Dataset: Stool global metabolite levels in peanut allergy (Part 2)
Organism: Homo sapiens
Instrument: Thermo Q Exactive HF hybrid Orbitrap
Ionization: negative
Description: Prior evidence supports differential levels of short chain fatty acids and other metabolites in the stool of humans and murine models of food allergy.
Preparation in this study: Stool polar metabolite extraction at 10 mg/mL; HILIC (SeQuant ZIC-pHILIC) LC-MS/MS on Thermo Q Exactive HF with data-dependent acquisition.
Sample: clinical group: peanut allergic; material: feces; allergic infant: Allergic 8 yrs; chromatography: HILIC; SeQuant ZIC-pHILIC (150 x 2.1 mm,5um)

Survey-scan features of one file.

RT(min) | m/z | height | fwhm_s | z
8.50 | 137.0705 | 7.9e4 | 10 | -
8.50 | 131.0342 | 7.6e4 | 12 | -
8.50 | 171.0405 | 5.8e4 | 18 | -
8.50 | 113.0236 | 5.2e4 | 17 | -
8.50 | 483.2231 | 5.2e4 | 16 | -
8.50 | 108.0445 | 4.7e4 | 13 | -
8.50 | 123.9008 | 4.4e4 | 32 | -
8.50 | 90.0266 | 4.0e4 | 29 | -
8.52 | 171.0657 | 2.4e5 | 16 | 1
8.52 | 101.0234 | 1.1e5 | 13 | -
8.52 | 115.0756 | 1.1e5 | 10 | -
8.52 | 71.0127 | 9.5e4 | 32 | -
8.52 | 207.1020 | 5.6e4 | 19 | -
8.52 | 257.0664 | 5.0e4 | 25 | -
8.52 | 192.0330 | 4.6e4 | 17 | -
8.55 | 75.0076 | 2.7e5 | 13 | -
8.55 | 161.0449 | 2.0e5 | 21 | -
8.55 | 158.0452 | 2.0e5 | 40 | -
8.55 | 131.0705 | 1.4e5 | 7 | -
8.55 | 119.0342 | 1.2e5 | 16 | -
8.55 | 241.0393 | 1.1e5 | 6 | -
8.55 | 220.0821 | 8.2e4 | 37 | -
8.55 | 224.0924 | 7.5e4 | 23 | -
8.55 | 125.0415 | 6.5e4 | 13 | -
8.55 | 125.0347 | 6.5e4 | 13 | -
8.55 | 127.0393 | 4.2e4 | 23 | -
8.57 | 151.0255 | 2.7e5 | 18 | -
8.57 | 189.0874 | 1.9e5 | 23 | -
8.57 | 100.0393 | 7.5e4 | 29 | -
8.57 | 341.1966 | 6.6e4 | 18 | -
8.57 | 174.0768 | 4.6e4 | 16 | -
8.60 | 246.0980 | 1.3e5 | 40 | -
8.60 | 197.0815 | 1.0e5 | 16 | -
8.60 | 91.0389 | 1.0e5 | 13 | -
8.60 | 125.0961 | 8.8e4 | 16 | -
8.60 | 93.0283 | 8.5e4 | 19 | -
8.60 | 170.0944 | 6.0e4 | 23 | -
8.60 | 142.0503 | 4.6e4 | 16 | -
8.62 | 187.0515 | 2.3e5 | 9 | -
8.62 | 203.0669 | 7.4e4 | 16 | -
8.62 | 95.9791 | 5.9e4 | 36 | -
8.62 | 113.0597 | 5.4e4 | 25 | -
8.62 | 247.1185 | 4.5e4 | 17 | -
8.64 | 121.0286 | 1.0e5 | 19 | -
8.64 | 272.0775 | 7.9e4 | 21 | -
8.64 | 117.0549 | 6.4e4 | 13 | -
8.64 | 261.1343 | 5.8e4 | 16 | -
8.64 | 88.0395 | 5.5e4 | 31 | -
8.64 | 173.0450 | 5.5e4 | 14 | -
8.64 | 260.1141 | 5.3e4 | 19 | -
8.64 | 94.0462 | 5.3e4 | 16 | -
8.64 | 242.1031 | 4.9e4 | 19 | -
8.64 | 315.1563 | 4.4e4 | 13 | -
8.66 | 131.0706 | 1.3e5 | 40 | -
8.66 | 115.0756 | 1.1e5 | 16 | -
8.66 | 191.0994 | 6.4e4 | 23 | -
8.66 | 197.0451 | 5.1e4 | 9 | -
8.66 | 92.0206 | 5.0e4 | 23 | -
8.66 | 213.1127 | 4.6e4 | 63 | -
8.69 | 187.1426 | 2.3e5 | 6 | 1
8.69 | 166.0537 | 2.2e5 | 65 | -
8.69 | 214.0829 | 1.5e5 | 17 | -
8.69 | 93.0601 | 1.3e5 | 14 | -
8.69 | 93.0277 | 1.3e5 | 10 | -
8.69 | 209.0791 | 1.0e5 | 13 | -
8.69 | 180.0523 | 8.2e4 | 11 | -
8.69 | 255.1084 | 7.0e4 | 17 | -
8.69 | 231.1234 | 6.6e4 | 15 | -
8.69 | 85.0284 | 6.5e4 | 49 | -
8.69 | 225.0069 | 4.9e4 | 17 | -
8.69 | 254.1030 | 4.5e4 | 16 | -
8.72 | 187.0501 | 2.2e5 | 12 | -
8.72 | 172.0610 | 1.1e5 | 16 | -
8.72 | 182.0455 | 7.6e4 | 21 | -
8.72 | 285.1089 | 7.0e4 | 19 | -
8.72 | 349.0705 | 6.7e4 | 16 | -
8.72 | 129.0550 | 4.6e4 | 24 | -
8.72 | 198.1075 | 4.6e4 | 26 | 2
8.72 | 186.0766 | 4.3e4 | 30 | -
8.72 | 142.4107 | 4.0e4 | 12 | -
8.74 | 219.0983 | 1.0e5 | 35 | -
8.74 | 96.9687 | 9.0e4 | 35 | -
8.74 | 124.0396 | 6.2e4 | 12 | -
8.74 | 191.0920 | 5.0e4 | 16 | -
8.74 | 281.0872 | 4.5e4 | 49 | -
8.74 | 115.0392 | 4.4e4 | 10 | -
8.76 | 223.0819 | 1.4e5 | 39 | -
8.76 | 231.0505 | 1.1e5 | 82 | -
8.76 | 210.0768 | 9.5e4 | 13 | -
8.76 | 93.0606 | 7.9e4 | 16 | -
8.76 | 116.9277 | 5.3e4 | 15 | -
8.76 | 307.0937 | 4.5e4 | 16 | -
8.79 | 111.0191 | 1.4e5 | 67 | -
8.79 | 307.0855 | 7.3e4 | 13 | -
8.79 | 204.0870 | 6.1e4 | 12 | -
8.79 | 127.0632 | 4.2e4 | 18 | -
8.82 | 153.0386 | 1.1e5 | 12 | -
8.82 | 281.1507 | 9.9e4 | 14 | 1
8.82 | 91.0390 | 7.8e4 | 59 | -
8.82 | 125.0349 | 7.1e4 | 17 | -
8.82 | 267.0623 | 6.6e4 | 18 | -
8.82 | 311.1611 | 5.3e4 | 13 | -
8.82 | 199.0607 | 4.5e4 | 21 | -
8.82 | 252.0875 | 4.0e4 | 31 | -
8.84 | 193.0713 | 2.5e5 | 28 | -
8.84 | 132.0659 | 8.6e4 | 14 | -
8.84 | 133.0498 | 5.6e4 | 11 | -
8.84 | 150.0554 | 4.3e4 | 7 | -
8.87 | 274.0934 | 1.0e5 | 18 | -
8.87 | 269.1143 | 5.1e4 | 20 | -
8.91 | 128.3952 | 1.5e5 | 12 | 3
8.93 | 145.0612 | 2.1e5 | 12 | -
8.93 | 193.0970 | 1.9e5 | 15 | -
8.93 | 115.0756 | 1.0e5 | 15 | -
8.93 | 101.0235 | 9.2e4 | 21 | -
8.93 | 96.9686 | 7.6e4 | 14 | -
8.93 | 503.1615 | 4.3e4 | 15 | -
8.95 | 387.2023 | 1.2e5 | 20 | 1
8.95 | 293.1507 | 1.0e5 | 15 | 1
8.95 | 102.0551 | 8.5e4 | 12 | -
8.95 | 117.0549 | 7.2e4 | 15 | -
8.95 | 472.1671 | 7.1e4 | 18 | -
8.95 | 133.0499 | 5.0e4 | 13 | -
8.95 | 191.0999 | 4.6e4 | 8 | -
8.95 | 273.0591 | 4.0e4 | 14 | -
8.97 | 143.1070 | 1.5e5 | 15 | -
8.97 | 116.0926 | 1.2e5 | 26 | -
8.99 | 163.0606 | 1.0e5 | 22 | -
8.99 | 254.0666 | 9.4e4 | 19 | -
8.99 | 181.0171 | 7.8e4 | 14 | -
8.99 | 193.0174 | 4.4e4 | 16 | -
9.04 | 105.0183 | 1.5e5 | 4 | -
9.04 | 237.0876 | 9.1e4 | 22 | -
9.04 | 157.0249 | 5.9e4 | 13 | -
9.04 | 117.0549 | 5.8e4 | 12 | -
9.04 | 80.0108 | 5.2e4 | 22 | -
9.04 | 128.0346 | 4.5e4 | 31 | -
9.04 | 309.1189 | 4.5e4 | 21 | -
9.04 | 158.0453 | 4.2e4 | 9 | -
9.04 | 177.0766 | 4.0e4 | 14 | -
9.04 | 301.1040 | 4.0e4 | 25 | -
9.06 | 107.0415 | 1.1e5 | 10 | -
9.06 | 185.0811 | 7.7e4 | 21 | -
9.06 | 103.9979 | 5.5e4 | 22 | -
9.06 | 115.7744 | 5.4e4 | 16 | -
9.06 | 158.0817 | 4.6e4 | 26 | -
9.06 | 214.0717 | 4.5e4 | 49 | -
9.06 | 234.0982 | 4.0e4 | 10 | -
9.06 | 329.1352 | 4.0e4 | 30 | -
9.09 | 185.0120 | 1.3e5 | 14 | -
9.09 | 242.0667 | 9.9e4 | 19 | -
9.09 | 162.0189 | 8.3e4 | 6 | -
9.09 | 206.0661 | 5.8e4 | 11 | -
9.09 | 165.0188 | 5.4e4 | 33 | -
9.09 | 202.0721 | 5.3e4 | 21 | -
9.09 | 339.1808 | 4.9e4 | 21 | -
9.09 | 474.1245 | 4.7e4 | 14 | -
9.09 | 134.9604 | 4.6e4 | 19 | -
9.09 | 114.0550 | 4.3e4 | 11 | -
9.12 | 253.0927 | 2.5e5 | 62 | -
9.12 | 179.0343 | 8.1e4 | 19 | -
9.12 | 125.0348 | 7.9e4 | 23 | -
9.12 | 221.9822 | 6.5e4 | 16 | -
9.12 | 357.1918 | 6.3e4 | 50 | -
9.12 | 293.1140 | 5.9e4 | 15 | -
9.12 | 329.1964 | 5.8e4 | 13 | -
9.12 | 206.0669 | 5.7e4 | 25 | -
9.12 | 250.0931 | 5.7e4 | 18 | -
9.12 | 277.0930 | 5.5e4 | 61 | -
9.12 | 185.0451 | 5.5e4 | 23 | -
9.12 | 383.2075 | 5.2e4 | 58 | -
9.12 | 88.0392 | 4.8e4 | 82 | -
9.12 | 277.1295 | 4.6e4 | 10 | -
9.12 | 204.0507 | 4.6e4 | 16 | -
9.12 | 316.0881 | 4.5e4 | 8 | -
9.12 | 176.0345 | 4.5e4 | 16 | -
9.15 | 285.0363 | 2.6e5 | 13 | -
9.15 | 119.0340 | 2.3e5 | 15 | -
9.15 | 248.0596 | 9.4e4 | 14 | -
9.15 | 215.1397 | 8.9e4 | 18 | -
9.15 | 117.0680 | 8.3e4 | 13 | -
9.15 | 261.0616 | 7.2e4 | 18 | -
9.15 | 123.9013 | 5.7e4 | 42 | -
9.15 | 237.0511 | 5.3e4 | 13 | -
9.15 | 155.0455 | 5.3e4 | 15 | -
9.15 | 229.0185 | 5.1e4 | 25 | -
9.15 | 128.0710 | 5.0e4 | 18 | -
9.15 | 143.0342 | 4.9e4 | 20 | -
9.15 | 116.0254 | 4.8e4 | 8 | -
9.15 | 445.0892 | 4.3e4 | 10 | -
9.15 | 169.0866 | 4.3e4 | 25 | -
9.15 | 166.9567 | 4.3e4 | 21 | -
9.15 | 174.0403 | 4.0e4 | 30 | -
9.18 | 160.0398 | 1.1e5 | 18 | -
9.18 | 162.0190 | 9.4e4 | 11 | -
9.18 | 101.0235 | 8.6e4 | 15 | -
9.18 | 116.3679 | 5.9e4 | 16 | -
9.18 | 231.1232 | 5.9e4 | 19 | -
9.18 | 129.0550 | 4.6e4 | 31 | -
9.18 | 123.0635 | 4.1e4 | 8 | -
